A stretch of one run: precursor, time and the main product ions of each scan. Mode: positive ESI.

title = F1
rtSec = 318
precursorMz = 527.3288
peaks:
1. 169.055 | 55
2. 187.059 | 52
3. 211.133 | 643
4. 245.109 | 42
5. 305.125 | 49
6. 357.190 | 847
7. 358.191 | 123
8. 381.262 | 999
9. 382.263 | 198
$$$$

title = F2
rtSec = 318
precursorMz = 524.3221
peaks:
1. 153.127 | 84
2. 169.046 | 81
3. 211.131 | 676
4. 263.045 | 122
5. 263.123 | 138
6. 305.129 | 87
7. 329.124 | 82
8. 331.138 | 90
9. 357.187 | 999
10. 381.257 | 699
$$$$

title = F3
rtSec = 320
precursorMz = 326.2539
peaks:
1. 159.069 | 269
2. 160.074 | 104
3. 172.075 | 689
4. 173.082 | 228
5. 184.077 | 259
6. 185.079 | 139
7. 186.092 | 105
8. 190.032 | 77
9. 198.091 | 329
10. 324.233 | 999
$$$$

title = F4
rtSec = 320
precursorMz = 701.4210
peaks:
1. 187.059 | 96
2. 315.105 | 700
3. 316.110 | 124
4. 409.288 | 915
5. 410.293 | 122
6. 503.246 | 167
7. 531.266 | 150
8. 555.342 | 221
9. 556.338 | 112
10. 701.414 | 999
$$$$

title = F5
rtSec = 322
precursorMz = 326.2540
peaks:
1. 159.068 | 164
2. 172.074 | 223
3. 173.082 | 89
4. 183.070 | 68
5. 184.079 | 97
6. 185.085 | 64
7. 186.091 | 48
8. 198.092 | 64
9. 324.234 | 336
10. 326.250 | 999
$$$$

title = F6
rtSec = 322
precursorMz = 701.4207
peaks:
1. 211.133 | 203
2. 315.104 | 796
3. 316.113 | 149
4. 333.119 | 121
5. 409.293 | 649
6. 410.301 | 99
7. 503.251 | 287
8. 504.251 | 104
9. 555.347 | 212
10. 701.414 | 999
$$$$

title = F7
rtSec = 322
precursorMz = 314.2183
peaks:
1. 120.048 | 105
2. 146.063 | 225
3. 159.070 | 240
4. 175.064 | 999
5. 176.071 | 259
6. 184.075 | 111
7. 188.069 | 347
8. 189.075 | 176
9. 199.064 | 107
10. 312.197 | 399
$$$$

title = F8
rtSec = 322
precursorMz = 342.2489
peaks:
1. 158.058 | 110
2. 159.068 | 175
3. 160.070 | 120
4. 162.053 | 132
5. 172.074 | 203
6. 175.061 | 85
7. 244.139 | 158
8. 324.231 | 182
9. 340.226 | 120
10. 342.245 | 999
$$$$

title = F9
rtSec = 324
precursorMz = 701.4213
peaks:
1. 169.042 | 97
2. 211.133 | 255
3. 315.106 | 845
4. 357.190 | 178
5. 409.292 | 999
6. 410.300 | 227
7. 503.252 | 548
8. 504.258 | 95
9. 531.273 | 108
10. 555.349 | 323
$$$$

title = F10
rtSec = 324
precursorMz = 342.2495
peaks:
1. 159.069 | 999
2. 160.074 | 289
3. 162.055 | 522
4. 172.079 | 514
5. 173.081 | 421
6. 175.067 | 654
7. 184.073 | 270
8. 188.075 | 222
9. 230.118 | 338
10. 324.233 | 237
$$$$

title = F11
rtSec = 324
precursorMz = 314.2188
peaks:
1. 146.056 | 418
2. 159.067 | 213
3. 162.053 | 205
4. 172.077 | 412
5. 174.056 | 244
6. 175.064 | 999
7. 186.083 | 205
8. 188.068 | 519
9. 214.095 | 157
10. 312.196 | 188
$$$$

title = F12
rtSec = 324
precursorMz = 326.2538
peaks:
1. 144.050 | 309
2. 146.028 | 354
3. 172.069 | 836
4. 173.083 | 269
5. 174.035 | 264
6. 184.072 | 427
7. 190.037 | 999
8. 192.029 | 348
9. 198.098 | 359
10. 324.238 | 819
$$$$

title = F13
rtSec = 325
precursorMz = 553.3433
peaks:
1. 139.008 | 131
2. 199.028 | 163
3. 211.129 | 693
4. 212.132 | 131
5. 239.168 | 155
6. 297.247 | 228
7. 357.193 | 909
8. 358.187 | 343
9. 407.273 | 999
10. 408.274 | 616
$$$$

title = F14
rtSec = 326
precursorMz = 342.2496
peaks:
1. 159.067 | 261
2. 160.071 | 109
3. 172.076 | 296
4. 173.077 | 73
5. 175.063 | 68
6. 184.077 | 159
7. 189.077 | 68
8. 198.093 | 66
9. 324.235 | 128
10. 342.245 | 999
$$$$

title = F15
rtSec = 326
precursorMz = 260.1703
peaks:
1. 146.054 | 32
2. 147.072 | 93
3. 159.074 | 29
4. 160.075 | 31
5. 175.062 | 319
6. 176.070 | 91
7. 186.056 | 92
8. 188.067 | 184
9. 216.105 | 29
10. 260.167 | 999
$$$$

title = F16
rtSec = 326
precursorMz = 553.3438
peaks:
1. 169.047 | 270
2. 195.020 | 153
3. 211.128 | 612
4. 212.141 | 173
5. 253.114 | 124
6. 357.185 | 830
7. 358.191 | 159
8. 407.279 | 999
9. 408.290 | 176
10. 551.352 | 143
$$$$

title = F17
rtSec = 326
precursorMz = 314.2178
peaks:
1. 146.061 | 356
2. 162.061 | 129
3. 172.078 | 156
4. 174.054 | 156
5. 175.063 | 755
6. 176.070 | 169
7. 188.070 | 310
8. 189.079 | 137
9. 312.210 | 145
10. 314.215 | 999
$$$$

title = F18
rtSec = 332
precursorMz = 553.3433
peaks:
1. 169.048 | 153
2. 211.128 | 588
3. 357.193 | 766
4. 358.195 | 280
5. 381.226 | 119
6. 385.206 | 100
7. 407.279 | 999
8. 408.293 | 180
9. 409.275 | 139
10. 410.297 | 103
$$$$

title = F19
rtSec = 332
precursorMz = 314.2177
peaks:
1. 146.058 | 140
2. 147.073 | 62
3. 159.067 | 94
4. 175.065 | 255
5. 176.064 | 141
6. 184.077 | 69
7. 188.070 | 229
8. 189.082 | 60
9. 312.202 | 61
10. 314.214 | 999
$$$$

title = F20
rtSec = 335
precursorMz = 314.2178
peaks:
1. 146.060 | 281
2. 174.057 | 314
3. 175.064 | 849
4. 176.067 | 483
5. 186.057 | 470
6. 187.065 | 314
7. 188.072 | 999
8. 199.064 | 385
9. 214.107 | 268
10. 219.954 | 261
$$$$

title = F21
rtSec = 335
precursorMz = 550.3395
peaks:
1. 71.049 | 97
2. 169.048 | 102
3. 211.131 | 523
4. 271.119 | 87
5. 289.128 | 87
6. 289.203 | 92
7. 357.187 | 488
8. 407.276 | 999
9. 409.170 | 164
10. 421.894 | 92
$$$$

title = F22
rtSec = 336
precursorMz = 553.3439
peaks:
1. 187.056 | 116
2. 211.131 | 719
3. 313.102 | 93
4. 357.190 | 999
5. 384.193 | 84
6. 385.220 | 129
7. 407.278 | 546
8. 408.281 | 181
9. 409.293 | 335
10. 451.242 | 112
$$$$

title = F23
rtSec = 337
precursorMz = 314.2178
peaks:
1. 146.060 | 999
2. 158.061 | 265
3. 175.063 | 973
4. 176.069 | 438
5. 186.058 | 586
6. 188.072 | 663
7. 189.085 | 270
8. 200.077 | 219
9. 202.087 | 209
10. 312.195 | 347
$$$$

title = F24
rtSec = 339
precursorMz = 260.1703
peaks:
1. 81.001 | 99
2. 146.060 | 174
3. 147.066 | 388
4. 159.067 | 139
5. 162.061 | 153
6. 174.051 | 99
7. 175.063 | 999
8. 176.063 | 439
9. 188.071 | 233
10. 258.150 | 445
$$$$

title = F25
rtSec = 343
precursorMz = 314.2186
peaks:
1. 146.058 | 483
2. 147.065 | 235
3. 159.068 | 242
4. 172.077 | 255
5. 175.062 | 999
6. 176.076 | 261
7. 177.053 | 229
8. 186.054 | 287
9. 188.072 | 967
10. 312.207 | 307
$$$$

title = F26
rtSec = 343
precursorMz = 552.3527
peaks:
1. 182.989 | 153
2. 199.162 | 157
3. 211.130 | 772
4. 239.166 | 293
5. 286.175 | 215
6. 317.129 | 190
7. 357.187 | 743
8. 385.213 | 248
9. 409.297 | 999
10. 527.729 | 153
$$$$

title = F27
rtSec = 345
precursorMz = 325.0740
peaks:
1. 146.027 | 271
2. 150.040 | 130
3. 172.047 | 566
4. 173.082 | 181
5. 174.040 | 173
6. 184.079 | 271
7. 185.083 | 476
8. 190.034 | 999
9. 203.056 | 142
10. 227.101 | 138
$$$$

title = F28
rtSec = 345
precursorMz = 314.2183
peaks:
1. 118.058 | 167
2. 146.058 | 154
3. 160.071 | 154
4. 174.053 | 304
5. 175.061 | 999
6. 176.069 | 194
7. 186.055 | 189
8. 188.073 | 677
9. 189.075 | 224
10. 312.203 | 343
$$$$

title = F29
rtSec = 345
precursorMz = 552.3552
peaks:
1. 181.161 | 172
2. 211.129 | 384
3. 239.164 | 230
4. 296.160 | 120
5. 300.332 | 137
6. 357.186 | 611
7. 385.217 | 405
8. 409.292 | 999
9. 411.213 | 151
10. 536.345 | 120
$$$$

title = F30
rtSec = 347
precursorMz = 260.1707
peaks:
1. 115.055 | 32
2. 131.069 | 37
3. 134.056 | 38
4. 146.062 | 55
5. 147.068 | 146
6. 175.062 | 522
7. 176.070 | 59
8. 188.073 | 92
9. 258.148 | 70
10. 260.167 | 999
$$$$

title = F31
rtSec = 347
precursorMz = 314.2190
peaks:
1. 146.057 | 268
2. 161.048 | 268
3. 162.053 | 221
4. 174.059 | 547
5. 175.065 | 999
6. 176.071 | 263
7. 184.069 | 184
8. 188.066 | 652
9. 245.099 | 237
10. 312.197 | 258
$$$$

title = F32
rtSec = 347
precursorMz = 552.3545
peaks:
1. 169.050 | 164
2. 181.164 | 143
3. 211.129 | 969
4. 239.166 | 197
5. 263.049 | 159
6. 317.141 | 183
7. 357.188 | 942
8. 385.215 | 304
9. 391.167 | 154
10. 409.293 | 999
$$$$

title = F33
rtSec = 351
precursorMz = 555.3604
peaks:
1. 211.134 | 549
2. 258.151 | 183
3. 357.189 | 999
4. 358.191 | 287
5. 385.224 | 420
6. 407.265 | 168
7. 409.293 | 841
8. 410.302 | 371
9. 443.262 | 223
10. 553.361 | 208
$$$$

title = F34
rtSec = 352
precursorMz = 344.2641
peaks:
1. 146.062 | 64
2. 158.061 | 77
3. 159.071 | 246
4. 162.059 | 188
5. 172.073 | 93
6. 176.078 | 82
7. 186.090 | 56
8. 324.229 | 53
9. 342.241 | 297
10. 344.262 | 999
$$$$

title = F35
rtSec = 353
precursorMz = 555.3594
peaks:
1. 169.048 | 197
2. 211.130 | 381
3. 228.130 | 177
4. 239.169 | 177
5. 270.184 | 191
6. 272.204 | 177
7. 356.151 | 191
8. 357.188 | 999
9. 409.294 | 486
10. 511.299 | 151
$$$$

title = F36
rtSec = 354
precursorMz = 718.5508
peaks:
1. 81.070 | 92
2. 239.237 | 133
3. 280.265 | 89
4. 282.284 | 104
5. 308.293 | 90
6. 339.288 | 102
7. 575.500 | 197
8. 576.494 | 100
9. 577.517 | 999
10. 578.524 | 334
$$$$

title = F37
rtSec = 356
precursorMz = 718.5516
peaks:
1. 121.101 | 188
2. 237.220 | 240
3. 239.236 | 143
4. 265.260 | 203
5. 282.283 | 180
6. 575.503 | 317
7. 576.506 | 251
8. 577.519 | 999
9. 578.520 | 408
10. 579.526 | 146
$$$$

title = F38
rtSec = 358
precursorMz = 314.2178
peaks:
1. 146.054 | 162
2. 147.065 | 275
3. 158.061 | 92
4. 174.057 | 180
5. 175.063 | 999
6. 188.065 | 279
7. 192.075 | 95
8. 195.019 | 95
9. 312.186 | 177
10. 312.357 | 124
$$$$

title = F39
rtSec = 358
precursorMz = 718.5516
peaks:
1. 83.085 | 222
2. 97.104 | 126
3. 239.242 | 137
4. 247.244 | 122
5. 265.256 | 209
6. 282.267 | 118
7. 575.504 | 510
8. 576.519 | 133
9. 577.518 | 999
10. 578.522 | 349
$$$$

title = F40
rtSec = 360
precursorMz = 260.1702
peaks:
1. 146.061 | 381
2. 147.065 | 242
3. 159.069 | 72
4. 175.061 | 999
5. 176.069 | 237
6. 186.049 | 129
7. 188.071 | 312
8. 189.090 | 109
9. 200.069 | 124
10. 258.174 | 77
$$$$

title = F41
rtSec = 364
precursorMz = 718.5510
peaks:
1. 111.118 | 122
2. 149.136 | 149
3. 247.246 | 128
4. 265.252 | 157
5. 308.297 | 178
6. 575.504 | 340
7. 576.505 | 149
8. 577.520 | 999
9. 578.527 | 487
10. 579.532 | 252
$$$$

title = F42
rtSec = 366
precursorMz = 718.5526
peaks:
1. 97.098 | 95
2. 239.237 | 127
3. 265.254 | 139
4. 280.266 | 102
5. 339.299 | 159
6. 575.504 | 216
7. 576.504 | 154
8. 577.521 | 999
9. 578.528 | 409
10. 579.519 | 236
$$$$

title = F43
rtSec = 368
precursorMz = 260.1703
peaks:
1. 130.158 | 69
2. 146.063 | 107
3. 147.070 | 153
4. 158.066 | 71
5. 162.053 | 122
6. 175.064 | 999
7. 186.058 | 140
8. 188.069 | 434
9. 189.075 | 105
10. 258.154 | 150
$$$$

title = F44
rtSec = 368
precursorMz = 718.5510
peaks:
1. 95.086 | 92
2. 239.239 | 104
3. 265.263 | 90
4. 280.266 | 66
5. 282.286 | 45
6. 575.497 | 184
7. 576.513 | 48
8. 577.519 | 999
9. 578.519 | 238
10. 579.512 | 110
$$$$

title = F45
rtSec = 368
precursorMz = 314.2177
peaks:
1. 146.061 | 324
2. 163.060 | 173
3. 174.053 | 345
4. 175.063 | 999
5. 188.070 | 633
6. 189.079 | 157
7. 200.063 | 146
8. 214.085 | 152
9. 270.209 | 183
10. 287.179 | 188
$$$$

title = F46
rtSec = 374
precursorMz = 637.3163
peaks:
1. 147.119 | 503
2. 169.072 | 162
3. 239.049 | 183
4. 337.024 | 872
5. 338.028 | 113
6. 393.091 | 376
7. 394.098 | 99
8. 525.180 | 668
9. 581.240 | 999
10. 582.238 | 230
$$$$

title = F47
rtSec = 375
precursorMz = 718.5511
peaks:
1. 97.098 | 97
2. 239.233 | 88
3. 265.248 | 121
4. 282.276 | 130
5. 339.285 | 99
6. 575.506 | 202
7. 576.505 | 182
8. 577.516 | 999
9. 578.523 | 352
10. 579.533 | 127
$$$$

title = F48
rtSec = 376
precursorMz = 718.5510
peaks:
1. 95.086 | 92
2. 239.242 | 104
3. 265.255 | 118
4. 282.281 | 142
5. 308.294 | 89
6. 313.270 | 73
7. 575.510 | 197
8. 576.505 | 116
9. 577.519 | 999
10. 578.520 | 248
$$$$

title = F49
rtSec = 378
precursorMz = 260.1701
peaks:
1. 146.060 | 61
2. 147.067 | 136
3. 159.071 | 110
4. 160.071 | 110
5. 175.065 | 489
6. 186.066 | 74
7. 188.075 | 185
8. 189.082 | 78
9. 258.148 | 60
10. 260.167 | 999
$$$$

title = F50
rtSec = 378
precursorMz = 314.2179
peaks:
1. 145.085 | 275
2. 146.060 | 733
3. 159.065 | 440
4. 175.064 | 981
5. 184.078 | 431
6. 186.053 | 476
7. 188.073 | 999
8. 200.073 | 403
9. 296.336 | 275
10. 312.190 | 367
$$$$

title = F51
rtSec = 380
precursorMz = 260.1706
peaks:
1. 146.065 | 136
2. 147.069 | 209
3. 160.071 | 90
4. 172.070 | 155
5. 175.065 | 999
6. 176.069 | 152
7. 184.078 | 110
8. 186.083 | 150
9. 188.070 | 483
10. 200.067 | 113
$$$$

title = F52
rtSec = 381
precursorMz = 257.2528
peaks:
1. 121.094 | 213
2. 130.064 | 158
3. 146.060 | 415
4. 147.069 | 158
5. 158.069 | 158
6. 159.069 | 164
7. 175.066 | 999
8. 176.072 | 147
9. 184.104 | 136
10. 186.058 | 453
$$$$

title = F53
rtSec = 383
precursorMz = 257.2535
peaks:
1. 142.068 | 213
2. 144.081 | 257
3. 147.065 | 551
4. 162.053 | 272
5. 172.103 | 132
6. 175.064 | 999
7. 176.077 | 250
8. 186.053 | 903
9. 188.069 | 323
$$$$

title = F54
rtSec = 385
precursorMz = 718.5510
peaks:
1. 239.243 | 144
2. 240.244 | 84
3. 265.248 | 108
4. 282.285 | 109
5. 313.284 | 93
6. 575.501 | 363
7. 576.508 | 165
8. 577.520 | 999
9. 578.521 | 211
10. 579.530 | 137
$$$$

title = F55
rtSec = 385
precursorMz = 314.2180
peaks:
1. 139.001 | 180
2. 146.061 | 331
3. 160.071 | 166
4. 175.062 | 999
5. 176.148 | 161
6. 186.063 | 375
7. 188.071 | 580
8. 189.079 | 195
9. 266.128 | 136
10. 296.336 | 175
$$$$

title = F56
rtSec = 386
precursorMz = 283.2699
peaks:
1. 119.069 | 79
2. 146.060 | 189
3. 172.075 | 145
4. 174.052 | 76
5. 175.061 | 389
6. 186.056 | 999
7. 188.072 | 121
8. 195.072 | 66
9. 200.076 | 97
10. 214.095 | 66
$$$$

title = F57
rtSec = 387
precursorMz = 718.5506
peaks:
1. 95.086 | 88
2. 239.236 | 58
3. 247.239 | 72
4. 265.250 | 117
5. 282.281 | 125
6. 339.287 | 108
7. 575.502 | 290
8. 576.500 | 177
9. 577.522 | 999
10. 578.524 | 220
$$$$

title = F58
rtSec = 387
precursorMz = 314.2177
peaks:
1. 146.065 | 418
2. 162.052 | 303
3. 174.058 | 365
4. 175.064 | 999
5. 176.072 | 374
6. 186.056 | 326
7. 188.072 | 538
8. 202.087 | 360
9. 224.104 | 183
10. 312.193 | 298
$$$$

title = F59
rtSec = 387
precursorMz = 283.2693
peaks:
1. 95.067 | 138
2. 130.063 | 101
3. 132.056 | 94
4. 175.063 | 344
5. 186.055 | 999
6. 188.068 | 366
7. 192.066 | 112
8. 198.084 | 101
9. 200.071 | 90
10. 202.090 | 159
$$$$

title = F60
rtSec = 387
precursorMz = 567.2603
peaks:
1. 247.245 | 124
2. 265.250 | 90
3. 266.059 | 104
4. 283.078 | 68
5. 286.189 | 133
6. 294.059 | 999
7. 295.065 | 160
8. 530.309 | 68
9. 557.255 | 68
10. 563.850 | 80
$$$$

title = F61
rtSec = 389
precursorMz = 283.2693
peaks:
1. 69.069 | 96
2. 81.070 | 91
3. 99.080 | 93
4. 146.057 | 130
5. 174.056 | 155
6. 175.063 | 248
7. 184.077 | 101
8. 186.056 | 999
9. 188.074 | 110
10. 200.075 | 147
$$$$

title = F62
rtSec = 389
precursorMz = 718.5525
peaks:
1. 149.128 | 126
2. 239.236 | 96
3. 265.256 | 126
4. 308.296 | 129
5. 313.285 | 88
6. 575.501 | 252
7. 576.507 | 175
8. 577.516 | 999
9. 578.520 | 441
10. 579.521 | 90
$$$$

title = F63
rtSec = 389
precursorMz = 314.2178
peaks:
1. 105.035 | 207
2. 134.063 | 231
3. 146.059 | 804
4. 175.062 | 999
5. 176.072 | 390
6. 186.055 | 439
7. 188.072 | 323
8. 189.080 | 280
9. 214.106 | 219
10. 312.201 | 366
$$$$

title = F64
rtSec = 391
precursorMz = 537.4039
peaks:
1. 177.165 | 507
2. 250.174 | 298
3. 314.117 | 388
4. 322.064 | 358
5. 369.211 | 999
6. 370.229 | 403
7. 401.206 | 313
8. 406.252 | 522
9. 496.283 | 388
10. 522.413 | 388
$$$$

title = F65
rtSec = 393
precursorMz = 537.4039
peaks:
1. 369.210 | 999
2. 381.176 | 200
3. 522.371 | 238
$$$$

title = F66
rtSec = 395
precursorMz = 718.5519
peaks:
1. 95.090 | 98
2. 239.238 | 155
3. 265.253 | 231
4. 282.279 | 116
5. 308.313 | 90
6. 575.501 | 374
7. 576.513 | 231
8. 577.521 | 999
9. 578.523 | 623
10. 579.520 | 133
$$$$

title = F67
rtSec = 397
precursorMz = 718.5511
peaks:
1. 95.086 | 101
2. 247.249 | 88
3. 265.255 | 365
4. 282.279 | 211
5. 313.283 | 88
6. 575.503 | 227
7. 576.501 | 104
8. 577.520 | 999
9. 578.524 | 350
10. 579.538 | 149
$$$$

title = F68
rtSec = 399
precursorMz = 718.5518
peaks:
1. 85.102 | 101
2. 265.254 | 145
3. 266.256 | 67
4. 282.277 | 125
5. 308.293 | 61
6. 313.271 | 55
7. 575.502 | 200
8. 576.518 | 147
9. 577.522 | 999
10. 578.520 | 342
$$$$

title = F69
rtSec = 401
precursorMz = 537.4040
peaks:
1. 144.111 | 211
2. 239.127 | 355
3. 258.139 | 311
4. 260.171 | 266
5. 261.169 | 266
6. 369.201 | 999
7. 370.215 | 211
8. 440.125 | 244
9. 496.289 | 266
$$$$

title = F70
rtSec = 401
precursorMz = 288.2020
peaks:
1. 146.059 | 185
2. 147.069 | 156
3. 175.062 | 713
4. 176.069 | 133
5. 184.075 | 87
6. 186.055 | 879
7. 187.066 | 95
8. 188.069 | 465
9. 189.077 | 90
10. 286.180 | 999
$$$$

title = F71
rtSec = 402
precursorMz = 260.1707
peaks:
1. 132.040 | 79
2. 147.066 | 252
3. 159.056 | 79
4. 162.057 | 81
5. 175.061 | 999
6. 176.063 | 102
7. 186.058 | 141
8. 188.072 | 331
9. 189.074 | 160
10. 258.147 | 196
$$$$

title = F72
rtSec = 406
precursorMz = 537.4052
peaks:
1. 95.092 | 347
2. 217.907 | 277
3. 260.166 | 569
4. 286.128 | 513
5. 287.168 | 291
6. 369.201 | 999
7. 371.211 | 458
$$$$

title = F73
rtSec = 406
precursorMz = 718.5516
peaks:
1. 95.085 | 125
2. 109.104 | 113
3. 239.234 | 119
4. 265.255 | 211
5. 313.271 | 171
6. 575.504 | 299
7. 576.502 | 300
8. 577.521 | 999
9. 578.521 | 531
10. 579.523 | 157
$$$$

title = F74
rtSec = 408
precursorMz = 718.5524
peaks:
1. 95.086 | 267
2. 265.257 | 106
3. 282.284 | 204
4. 283.283 | 114
5. 308.299 | 136
6. 575.505 | 211
7. 576.511 | 144
8. 577.521 | 999
9. 578.526 | 368
10. 579.537 | 72
$$$$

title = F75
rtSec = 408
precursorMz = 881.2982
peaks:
1. 116.055 | 54
2. 172.117 | 242
3. 286.036 | 58
4. 471.106 | 999
5. 472.109 | 184
6. 473.104 | 551
7. 474.106 | 116
8. 475.098 | 59
$$$$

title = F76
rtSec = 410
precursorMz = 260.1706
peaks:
1. 146.060 | 59
2. 147.068 | 358
3. 158.062 | 121
4. 159.068 | 99
5. 162.055 | 104
6. 175.064 | 999
7. 176.067 | 90
8. 186.061 | 232
9. 188.070 | 295
10. 258.143 | 127
$$$$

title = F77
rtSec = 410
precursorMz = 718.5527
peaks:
1. 95.086 | 120
2. 149.128 | 98
3. 165.167 | 120
4. 239.240 | 157
5. 247.250 | 83
6. 308.300 | 112
7. 575.501 | 112
8. 576.513 | 169
9. 577.517 | 999
10. 578.525 | 409
$$$$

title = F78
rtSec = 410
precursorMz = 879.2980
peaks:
1. 172.115 | 422
2. 174.108 | 46
3. 286.030 | 43
4. 302.923 | 54
5. 471.106 | 999
6. 472.108 | 310
7. 473.100 | 479
8. 474.102 | 72
9. 582.176 | 45
$$$$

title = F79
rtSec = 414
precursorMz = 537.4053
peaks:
1. 260.172 | 999
2. 274.712 | 790
3. 280.158 | 720
4. 286.175 | 790
5. 369.194 | 581
6. 371.198 | 511
7. 526.587 | 627
8. 534.368 | 464
9. 534.591 | 302
$$$$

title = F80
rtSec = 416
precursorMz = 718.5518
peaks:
1. 151.159 | 89
2. 265.250 | 192
3. 282.275 | 99
4. 313.276 | 178
5. 339.288 | 170
6. 575.494 | 170
7. 576.505 | 103
8. 577.518 | 999
9. 578.522 | 420
10. 579.516 | 135
$$$$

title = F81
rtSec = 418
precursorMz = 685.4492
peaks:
1. 333.071 | 100
2. 351.083 | 138
3. 352.087 | 73
4. 352.207 | 68
5. 362.739 | 73
6. 404.112 | 65
7. 450.257 | 57
8. 479.095 | 60
9. 515.086 | 57
10. 685.441 | 999
$$$$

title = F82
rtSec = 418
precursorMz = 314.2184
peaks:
1. 146.063 | 123
2. 147.066 | 95
3. 174.053 | 132
4. 175.066 | 258
5. 176.075 | 180
6. 186.061 | 166
7. 188.068 | 191
8. 202.080 | 118
9. 312.213 | 199
10. 314.217 | 999
$$$$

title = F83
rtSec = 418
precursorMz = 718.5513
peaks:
1. 123.120 | 110
2. 265.257 | 372
3. 308.295 | 165
4. 411.113 | 110
5. 463.308 | 116
6. 524.678 | 119
7. 575.511 | 241
8. 576.516 | 253
9. 577.522 | 999
10. 578.522 | 395
$$$$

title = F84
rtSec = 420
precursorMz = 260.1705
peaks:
1. 146.060 | 88
2. 147.071 | 96
3. 159.070 | 83
4. 162.059 | 57
5. 175.065 | 636
6. 186.060 | 151
7. 188.070 | 94
8. 189.077 | 57
9. 258.149 | 54
10. 260.168 | 999
$$$$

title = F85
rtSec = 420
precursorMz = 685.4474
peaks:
1. 140.139 | 47
2. 144.090 | 48
3. 283.264 | 41
4. 335.030 | 41
5. 433.140 | 44
6. 643.299 | 999
7. 644.304 | 412
8. 645.303 | 91
9. 683.237 | 106
10. 685.444 | 539
$$$$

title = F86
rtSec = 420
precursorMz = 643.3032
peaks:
1. 217.092 | 52
2. 313.229 | 89
3. 362.863 | 96
4. 375.168 | 59
5. 511.175 | 49
6. 578.742 | 91
7. 643.305 | 999
$$$$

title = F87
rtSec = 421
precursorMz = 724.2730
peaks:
1. 215.152 | 69
2. 333.036 | 97
3. 415.122 | 71
4. 433.118 | 82
5. 579.528 | 78
6. 683.242 | 999
7. 684.245 | 330
8. 685.237 | 393
9. 685.446 | 469
10. 686.448 | 177
$$$$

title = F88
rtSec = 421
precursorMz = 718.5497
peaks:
1. 83.086 | 93
2. 109.099 | 109
3. 239.243 | 132
4. 265.257 | 174
5. 282.283 | 95
6. 308.291 | 174
7. 575.507 | 443
8. 577.530 | 999
9. 578.530 | 539
10. 683.237 | 101
$$$$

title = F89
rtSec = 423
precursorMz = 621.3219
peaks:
1. 143.091 | 183
2. 223.056 | 834
3. 241.069 | 276
4. 271.213 | 410
5. 279.123 | 517
6. 335.181 | 293
7. 397.067 | 238
8. 453.130 | 404
9. 509.197 | 999
10. 510.195 | 357
$$$$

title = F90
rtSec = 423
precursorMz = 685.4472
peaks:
1. 643.306 | 999
2. 644.307 | 362
3. 645.306 | 66
4. 683.246 | 95
5. 685.449 | 320
$$$$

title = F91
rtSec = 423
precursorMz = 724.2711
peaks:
1. 226.953 | 160
2. 359.052 | 103
3. 627.180 | 115
4. 667.216 | 153
5. 683.249 | 999
6. 684.249 | 432
7. 685.245 | 441
8. 685.448 | 945
9. 686.242 | 106
10. 686.449 | 261
$$$$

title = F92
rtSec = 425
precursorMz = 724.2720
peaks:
1. 415.109 | 85
2. 417.135 | 60
3. 667.212 | 159
4. 669.205 | 67
5. 683.243 | 999
6. 684.242 | 354
7. 685.241 | 429
8. 685.446 | 639
9. 686.241 | 178
10. 686.448 | 248
$$$$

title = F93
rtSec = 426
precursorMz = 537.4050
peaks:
1. 111.084 | 426
2. 115.028 | 353
3. 237.997 | 268
4. 286.177 | 999
5. 302.235 | 341
6. 369.203 | 974
7. 370.213 | 512
8. 533.466 | 268
9. 534.385 | 390
10. 535.405 | 426
$$$$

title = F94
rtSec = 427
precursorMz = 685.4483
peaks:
1. 177.106 | 573
2. 244.132 | 703
3. 317.040 | 407
4. 389.157 | 388
5. 563.292 | 500
6. 643.305 | 980
7. 644.293 | 999
8. 650.446 | 444
9. 681.632 | 500
10. 682.390 | 407
$$$$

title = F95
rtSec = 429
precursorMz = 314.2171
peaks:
1. 158.079 | 231
2. 159.081 | 215
3. 175.064 | 999
4. 176.081 | 238
5. 183.067 | 238
6. 186.054 | 431
7. 188.080 | 369
8. 215.103 | 261
9. 312.197 | 546
10. 312.375 | 300
$$$$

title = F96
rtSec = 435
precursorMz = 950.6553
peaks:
1. 286.182 | 999
2. 287.186 | 201
3. 288.198 | 903
4. 289.199 | 164
$$$$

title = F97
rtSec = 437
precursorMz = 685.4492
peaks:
1. 135.120 | 817
2. 264.136 | 848
3. 288.191 | 727
4. 372.022 | 727
5. 450.999 | 908
6. 552.317 | 999
7. 603.013 | 787
8. 623.883 | 787
9. 681.477 | 908
10. 683.530 | 787
$$$$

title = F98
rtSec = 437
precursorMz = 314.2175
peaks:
1. 174.052 | 523
2. 175.064 | 999
3. 176.066 | 773
4. 177.072 | 266
5. 188.073 | 829
6. 189.078 | 258
7. 200.066 | 507
8. 214.094 | 346
9. 230.108 | 258
10. 312.198 | 540
$$$$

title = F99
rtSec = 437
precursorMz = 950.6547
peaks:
1. 286.181 | 999
2. 287.185 | 209
3. 288.197 | 960
4. 289.198 | 173
$$$$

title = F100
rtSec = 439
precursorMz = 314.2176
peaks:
1. 146.061 | 999
2. 174.055 | 502
3. 175.061 | 905
4. 176.068 | 331
5. 186.055 | 855
6. 189.074 | 386
7. 200.076 | 282
8. 202.091 | 193
9. 224.104 | 221
10. 286.207 | 215
$$$$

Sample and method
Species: Pseudomonas aeruginosa
Acquired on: microTOF LC
Preparation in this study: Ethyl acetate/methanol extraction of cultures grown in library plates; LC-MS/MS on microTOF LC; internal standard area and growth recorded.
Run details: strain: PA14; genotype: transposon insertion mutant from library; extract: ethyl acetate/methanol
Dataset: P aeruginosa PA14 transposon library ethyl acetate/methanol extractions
